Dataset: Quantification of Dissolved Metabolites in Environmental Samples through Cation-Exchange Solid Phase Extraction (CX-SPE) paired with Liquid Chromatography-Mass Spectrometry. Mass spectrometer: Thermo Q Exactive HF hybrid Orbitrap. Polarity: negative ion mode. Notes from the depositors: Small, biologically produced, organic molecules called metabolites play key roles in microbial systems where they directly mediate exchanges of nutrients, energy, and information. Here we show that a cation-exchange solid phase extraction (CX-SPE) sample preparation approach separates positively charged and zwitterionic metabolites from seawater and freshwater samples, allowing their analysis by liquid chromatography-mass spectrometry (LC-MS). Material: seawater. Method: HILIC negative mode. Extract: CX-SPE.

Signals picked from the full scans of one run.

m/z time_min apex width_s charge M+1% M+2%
114.935 19.75 7.1e4 16 - - -
155.946 19.75 6.0e4 40 - - -
206.068 19.75 4.3e4 29 - - -
153.066 19.75 4.2e4 37 - - -
194.940 19.76 4.7e4 28 - - -
154.959 19.76 3.7e4 12 - - -
110.071 19.78 4.0e4 33 - - -
96.987 19.80 5.2e4 122 - - -
144.020 19.81 3.7e4 36 - - -
212.017 19.83 7.5e4 40 - - -
339.201 19.83 4.0e4 18 - - -
123.019 19.85 1.3e5 54 - - -
232.925 19.85 8.6e4 176 - - -
116.034 19.85 7.0e4 61 - - -
164.057 19.85 6.4e4 24 - - -
238.109 19.85 4.4e4 116 - - -
188.082 19.85 4.4e4 9 - - -
64.006 19.85 3.9e4 8 - - -
215.057 19.85 3.8e4 29 - - -
157.011 19.88 6.1e4 8 - - -
135.056 19.89 1.5e5 134 - - -
138.941 19.89 4.4e4 16 - - -
112.014 19.89 4.1e4 96 - - -
94.004 19.91 1.4e5 17 - - -
117.020 19.91 8.7e4 5 - - -
170.047 19.91 6.2e4 26 - - -
124.014 19.91 4.5e4 14 - - -
123.067 19.91 4.4e4 22 - - -
257.116 19.93 4.0e4 13 - - -
178.934 19.94 4.7e4 154 - - -
246.898 19.96 4.4e4 108 - - -
84.990 19.98 5.8e4 95 - - -
268.925 19.99 1.4e5 171 - - -
61.116 20.03 1.3e5 20 - - -
99.055 20.04 9.3e4 135 - - -
95.060 20.04 8.4e4 6 - - -
103.029 20.04 4.9e4 26 - - -
146.046 20.04 4.6e4 21 - - -
148.070 20.04 4.2e4 23 - - -
107.061 20.04 4.2e4 19 - - -
188.046 20.04 4.0e4 15 - - -
188.082 20.04 3.5e4 17 - - -
176.065 20.06 5.2e4 18 - - -
217.084 20.06 3.9e4 30 - - -
119.946 20.06 3.6e4 23 - - -
400.869 20.09 2.0e5 170 - - -
224.094 20.09 4.7e4 40 - - -
134.864 20.09 3.9e4 64 - - -
184.007 20.11 8.9e4 202 - - -
93.045 20.11 5.8e4 91 - - -
121.059 20.11 5.4e4 16 - - -
246.100 20.11 5.2e4 19 - - -
61.007 20.11 4.1e4 8 - - -
113.023 20.11 4.0e4 36 - - -
179.093 20.11 3.8e4 17 - - -
159.011 20.11 3.8e4 20 - - -
61.116 20.12 1.6e5 29 - - -
227.093 20.12 6.7e4 21 - - -
234.100 20.12 5.0e4 54 - - -
215.094 20.14 6.1e4 37 - - -
132.867 20.14 5.7e4 34 - - -
157.011 20.14 5.6e4 12 - - -
125.071 20.14 5.5e4 24 - - -
92.013 20.14 4.6e4 19 - - -
181.052 20.14 4.5e4 17 - - -
259.096 20.14 4.1e4 10 - - -
187.098 20.14 4.1e4 86 - - -
111.008 20.14 3.9e4 59 - - -
85.003 20.14 3.8e4 85 - - -
141.066 20.16 6.7e4 92 - - -
173.957 20.19 1.1e5 181 - - -
157.011 20.19 5.6e4 18 - - -
143.107 20.20 1.3e5 249 - - -
126.066 20.20 3.5e4 37 - - -
84.044 20.22 4.7e4 90 - - -
352.863 20.22 3.6e4 17 - - -
117.020 20.24 1.0e5 26 - - -
197.083 20.24 4.3e4 90 - - -
124.040 20.25 3.6e4 59 - - -
118.008 20.27 4.5e4 46 - - -
223.074 20.27 4.1e4 15 - - -
119.043 20.27 3.5e4 15 - - -
118.004 20.29 5.2e4 25 - - -
79.956 20.29 4.9e4 39 - - -
61.009 20.29 4.0e4 16 - - -
214.081 20.32 2.3e5 79 - - -
212.132 20.32 6.7e4 84 - - -
92.927 20.32 4.1e4 23 - - -
138.940 20.32 3.8e4 43 - - -
282.911 20.32 3.7e4 13 - - -
188.065 20.32 3.6e4 22 - - -
231.089 20.34 4.6e4 46 - - -
394.852 20.34 4.5e4 71 - - -
61.002 20.35 1.7e5 4 - - -
119.946 20.35 3.7e4 12 - - -
350.870 20.38 6.4e4 54 - - -
174.042 20.38 3.6e4 26 - - -
208.934 20.40 7.7e4 87 - - -
436.835 20.40 6.5e4 44 - - -
101.060 20.47 1.9e5 193 - - -
158.016 20.47 4.4e4 48 - - -
131.043 20.50 5.1e4 14 - - -
141.030 20.53 8.5e4 36 - - -
157.086 20.53 4.5e4 167 - - -
226.074 20.55 7.6e4 11 - - -
61.004 20.55 4.7e4 21 - - -
267.101 20.55 3.9e4 45 - - -
377.983 20.55 3.6e4 47 - - -
223.074 20.58 4.4e4 40 - - -
230.105 20.60 7.9e4 92 - - -
61.027 20.61 6.3e4 17 - - -
258.922 20.61 5.0e4 12 - - -
114.935 20.63 8.4e4 10 - - -
137.071 20.63 4.5e4 49 - - -
209.068 20.63 3.9e4 36 - - -
291.896 20.65 3.6e4 7 - - -
190.081 20.66 4.8e4 34 - - -
192.089 20.66 3.7e4 26 - - -
88.039 20.68 4.0e4 26 - - -
244.906 20.70 1.0e5 162 - - -
227.093 20.70 6.8e4 51 - - -
143.071 20.71 5.6e4 130 - - -
134.864 20.71 4.2e4 55 - - -
339.201 20.71 3.5e4 12 - - -
116.024 20.73 2.9e5 25 - - -
161.046 20.73 2.6e5 109 - - -
96.056 20.73 2.3e5 83 - - -
138.030 20.73 1.9e5 92 - - -
201.078 20.73 1.8e5 63 - - -
216.089 20.73 1.7e5 90 - - -
178.062 20.73 1.6e5 13 - - -
188.057 20.73 1.6e5 15 - - -
174.067 20.73 1.5e5 64 - - -
179.057 20.73 1.5e5 63 - - -
117.020 20.73 1.5e5 11 - - -
183.067 20.73 1.4e5 31 - - -
98.035 20.73 1.4e5 111 - - -
228.089 20.73 1.4e5 52 - - -
119.061 20.73 1.2e5 26 - - -
203.094 20.73 1.2e5 12 - - -
191.094 20.73 1.2e5 58 - - -
115.029 20.73 1.1e5 6 - - -
225.089 20.73 1.1e5 21 - - -
158.035 20.73 1.0e5 12 - - -
199.062 20.73 9.9e4 13 - - -
176.082 20.73 9.5e4 24 - - -
143.036 20.73 9.1e4 25 - - -
196.063 20.73 8.6e4 13 - - -
165.041 20.73 8.3e4 73 - - -
229.084 20.73 8.0e4 12 - - -
255.101 20.73 7.8e4 21 - - -
182.057 20.73 7.7e4 18 - - -
217.073 20.73 7.5e4 74 - - -
241.085 20.73 6.7e4 22 - - -
246.100 20.73 6.4e4 22 - - -
199.074 20.73 6.4e4 32 - - -
185.046 20.73 6.4e4 14 - - -
253.085 20.73 6.2e4 31 - - -
126.019 20.73 5.7e4 25 - - -
244.084 20.73 5.6e4 55 - - -
271.096 20.73 5.6e4 11 - - -
186.067 20.73 4.9e4 19 - - -
103.029 20.73 4.7e4 30 - - -
194.057 20.73 4.7e4 78 - - -
179.093 20.73 4.4e4 15 - - -
227.069 20.73 4.2e4 9 - - -
258.100 20.73 4.0e4 67 - - -
259.096 20.73 4.0e4 22 - - -
269.116 20.73 3.9e4 72 - - -
170.072 20.73 3.6e4 11 - - -
111.019 20.74 3.0e5 56 - - -
111.055 20.74 2.9e5 113 - - -
177.078 20.74 2.8e5 63 - - -
144.056 20.74 2.7e5 63 - - -
133.040 20.74 2.5e5 63 - - -
113.035 20.74 2.5e5 45 - - -
152.046 20.74 2.4e5 107 - - -
202.073 20.74 2.4e5 64 - - -
173.046 20.74 2.3e5 132 - - -
172.062 20.74 2.3e5 25 - - -
166.062 20.74 2.1e5 64 - - -
164.046 20.74 2.1e5 99 - - -
198.078 20.74 2.0e5 80 - - -
190.073 20.74 2.0e5 37 - - -
140.046 20.74 1.9e5 71 - - -
173.083 20.74 1.8e5 37 - - -
96.008 20.74 1.8e5 76 - - -
150.030 20.74 1.7e5 24 - - -
193.073 20.74 1.6e5 71 - - -
139.051 20.74 1.6e5 134 - - -
89.013 20.74 1.5e5 26 - - -
108.056 20.74 1.5e5 112 - - -
135.030 20.74 1.4e5 18 - - -
205.073 20.74 1.4e5 25 - - -
151.051 20.74 1.4e5 11 - - -
129.030 20.74 1.4e5 234 - - -
134.071 20.74 1.4e5 91 - - -
184.063 20.74 1.4e5 102 - - -
210.079 20.74 1.3e5 10 - - -
176.046 20.74 1.3e5 18 - - -
165.078 20.74 1.3e5 29 - - -
110.024 20.74 1.2e5 28 - - -
161.083 20.74 1.2e5 49 - - -
112.039 20.74 1.1e5 93 - - -
200.094 20.74 1.1e5 68 - - -
164.082 20.74 1.1e5 91 - - -
204.089 20.74 1.0e5 63 - - -
158.046 20.74 1.0e5 24 - - -
156.056 20.74 1.0e5 54 - - -
162.030 20.74 1.0e5 11 - - -
137.046 20.74 1.0e5 43 - - -
176.057 20.74 9.8e4 13 - - -
180.077 20.74 9.5e4 12 - - -
219.089 20.74 9.2e4 8 - - -
142.040 20.74 8.8e4 29 - - -
177.041 20.74 8.7e4 27 - - -
232.084 20.74 8.7e4 17 - - -
172.051 20.74 8.7e4 11 - - -
149.035 20.74 8.4e4 49 - - -
169.051 20.74 8.4e4 62 - - -
174.078 20.74 8.3e4 33 - - -
158.072 20.74 8.2e4 19 - - -
243.100 20.74 8.2e4 24 - - -
192.077 20.74 6.8e4 12 - - -
211.074 20.74 6.4e4 49 - - -
347.887 20.74 6.4e4 45 - - -
168.077 20.74 6.2e4 115 - - -
155.046 20.74 6.2e4 90 - - -
230.069 20.74 5.9e4 30 - - -
188.094 20.74 5.9e4 11 - - -
242.105 20.74 5.5e4 37 - - -
96.019 20.74 5.0e4 53 - - -
181.073 20.74 4.9e4 31 - - -
224.094 20.74 4.9e4 12 - - -
221.068 20.74 4.8e4 27 - - -
211.063 20.74 4.7e4 43 - - -
174.042 20.74 4.5e4 12 - - -
282.111 20.74 4.2e4 10 - - -
119.048 20.74 4.1e4 55 - - -
231.100 20.74 3.9e4 26 - - -
141.000 20.76 1.3e5 66 - - -
185.083 20.76 1.2e5 30 - - -
160.062 20.76 1.2e5 63 - - -
135.067 20.76 1.1e5 24 - - -
151.062 20.76 1.1e5 51 - - -
61.036 20.76 5.5e4 62 - - -
167.046 20.76 4.3e4 63 - - -
139.062 20.76 4.2e4 109 - - -
229.073 20.76 4.1e4 15 - - -
85.003 20.76 4.0e4 14 - - -
131.061 20.76 3.6e4 24 - - -
114.935 20.79 7.0e4 10 - - -
104.024 20.81 1.1e5 21 - - -
146.047 20.81 4.9e4 27 - - -
119.946 20.81 4.5e4 39 - - -
99.008 20.81 3.6e4 71 - - -
153.030 20.83 6.5e4 37 - - -
109.941 20.83 6.5e4 62 - - -
286.891 20.83 4.1e4 160 - - -
94.029 20.84 1.7e5 113 - - -
96.044 20.84 4.9e4 74 - - -
160.070 20.84 4.1e4 35 - - -
124.059 20.84 4.1e4 95 - - -
164.065 20.88 7.4e4 25 - - -
108.027 20.88 3.8e4 26 - - -
115.039 20.91 1.3e5 124 - - -
132.020 20.91 9.3e4 65 - - -
360.889 20.91 4.3e4 77 - - -
152.082 20.91 4.2e4 64 - - -
186.042 20.91 4.1e4 10 - - -
100.998 20.91 3.7e4 13 - - -
110.037 20.91 3.5e4 9 - - -
126.030 20.92 8.7e4 76 - - -
227.089 20.92 4.5e4 19 - - -
170.996 20.92 3.9e4 49 - - -
139.937 20.96 3.6e4 23 - - -
142.061 20.97 4.5e4 26 - - -
154.959 20.97 3.7e4 25 - - -
137.940 21.01 2.0e5 73 - - -
110.071 21.01 3.7e4 73 - - -
114.935 21.06 8.8e4 5 - - -
180.041 21.06 4.8e4 33 - - -
215.057 21.06 4.5e4 6 - - -
149.083 21.06 3.8e4 47 - - -
440.861 21.09 8.8e4 44 - - -
291.896 21.09 5.0e4 25 - - -
282.112 21.09 3.8e4 20 - - -
100.039 21.12 1.7e5 232 - - -
114.935 21.14 9.3e4 13 - - -
61.027 21.14 7.1e4 33 - - -
224.094 21.14 5.1e4 30 - - -
218.105 21.14 5.0e4 79 - - -
147.019 21.15 9.2e4 224 - - -
218.068 21.15 8.6e4 32 - - -
240.089 21.15 7.1e4 24 - - -
188.046 21.15 3.9e4 30 - - -
131.061 21.15 3.8e4 21 - - -
119.048 21.15 3.7e4 20 - - -
157.011 21.19 6.2e4 58 - - -
352.863 21.20 4.5e4 7 - - -
258.922 21.20 3.9e4 32 - - -
298.914 21.20 3.5e4 20 - - -
61.017 21.22 1.1e5 10 - - -
137.054 21.22 8.8e4 20 - - -
145.040 21.22 4.5e4 31 - - -
134.054 21.22 4.5e4 58 - - -
139.062 21.22 4.2e4 29 - - -
229.073 21.22 4.1e4 33 - - -
111.008 21.22 3.7e4 6 - - -
188.065 21.22 3.7e4 28 - - -
111.019 21.24 2.6e5 36 - - -
123.019 21.24 1.7e5 90 - - -
127.050 21.24 1.6e5 113 - - -
101.023 21.24 1.1e5 234 - - -
108.039 21.24 1.1e5 23 - - -
159.031 21.24 9.0e4 25 - - -
168.041 21.24 6.4e4 64 - - -
112.051 21.24 5.5e4 21 - - -
146.047 21.24 5.0e4 22 - - -
126.066 21.24 4.3e4 22 - - -
257.116 21.24 4.1e4 51 - - -
231.089 21.24 3.9e4 33 - - -
159.011 21.24 3.6e4 47 - - -
190.081 21.24 3.6e4 22 - - -
80.916 21.25 9.4e4 182 - - -
156.943 21.25 8.3e4 144 - - -
92.013 21.25 5.1e4 72 - - -
119.035 21.25 5.1e4 26 - - -
267.101 21.25 4.0e4 22 - - -
311.169 21.28 4.5e4 37 - - -
394.852 21.28 4.0e4 18 - - -
191.057 21.30 1.5e5 91 - - -
206.068 21.30 4.9e4 63 - - -
210.932 21.30 4.2e4 61 - - -
135.019 21.32 8.1e4 27 - - -
125.899 21.32 5.8e4 43 - - -
101.035 21.33 1.0e5 150 - - -
88.039 21.33 3.7e4 44 - - -
118.008 21.35 4.3e4 14 - - -
206.163 21.35 4.2e4 19 - - -
542.799 21.35 3.6e4 15 - - -
72.008 21.37 1.1e5 53 - - -
146.965 21.37 7.0e4 131 - - -
227.089 21.37 6.8e4 16 - - -
123.030 21.37 5.6e4 30 - - -
120.971 21.37 4.7e4 25 - - -
186.067 21.37 3.7e4 22 - - -
114.935 21.38 8.6e4 12 - - -
87.019 21.38 8.4e4 99 - - -
188.082 21.38 4.6e4 14 - - -
215.057 21.38 3.8e4 19 - - -
84.019 21.40 1.6e5 99 - - -
85.040 21.40 1.4e5 267 - - -
195.052 21.40 4.7e4 28 - - -
253.085 21.40 3.8e4 9 - - -
141.000 21.41 1.1e5 10 - - -
155.036 21.41 6.2e4 10 - - -
123.038 21.41 6.2e4 25 - - -
234.100 21.41 4.2e4 30 - - -
220.084 21.45 6.2e4 64 - - -
172.970 21.45 5.6e4 61 - - -
178.073 21.45 5.4e4 42 - - -
108.032 21.45 4.9e4 29 - - -
112.014 21.45 4.6e4 69 - - -
141.020 21.45 4.4e4 13 - - -
227.105 21.45 4.3e4 7 - - -
181.052 21.45 4.2e4 18 - - -
269.117 21.45 4.2e4 7 - - -
271.096 21.45 4.2e4 7 - - -
124.039 21.45 4.1e4 9 - - -
154.025 21.45 3.6e4 15 - - -
201.042 21.45 3.6e4 8 - - -
146.035 21.46 2.2e5 90 - - -
115.076 21.46 1.9e5 490 - - -
146.072 21.46 1.9e5 26 - - -
200.058 21.46 8.6e4 19 - - -
203.057 21.46 8.6e4 26 - - -
207.089 21.46 6.6e4 24 - - -
173.035 21.46 6.2e4 65 - - -
172.071 21.46 5.9e4 20 - - -
506.833 21.46 5.7e4 34 - - -
182.047 21.46 4.8e4 19 - - -
176.065 21.46 4.5e4 15 - - -
158.016 21.46 4.3e4 16 - - -
258.100 21.46 3.6e4 20 - - -
96.976 21.48 3.0e5 16 - - -
114.019 21.48 2.1e5 142 - - -
117.020 21.48 1.0e5 5 - - -
147.030 21.48 1.0e5 28 - - -
154.062 21.48 1.0e5 94 - - -
94.040 21.48 8.7e4 20 - - -
117.045 21.48 7.7e4 63 - - -
190.062 21.48 7.4e4 29 - - -
156.041 21.48 6.6e4 93 - - -
262.908 21.48 6.3e4 9 - - -
163.051 21.48 5.8e4 11 - - -
157.011 21.48 5.7e4 5 - - -
152.082 21.48 4.4e4 30 - - -
165.066 21.48 4.0e4 13 - - -
192.089 21.48 3.6e4 22 - - -
201.089 21.48 3.6e4 20 - - -
334.897 21.50 2.9e5 170 - - -
151.070 21.50 5.6e4 9 - - -
227.093 21.50 5.4e4 13 - - -
291.896 21.50 4.2e4 8 - - -
119.048 21.50 4.0e4 7 - - -
99.008 21.50 3.7e4 19 - - -
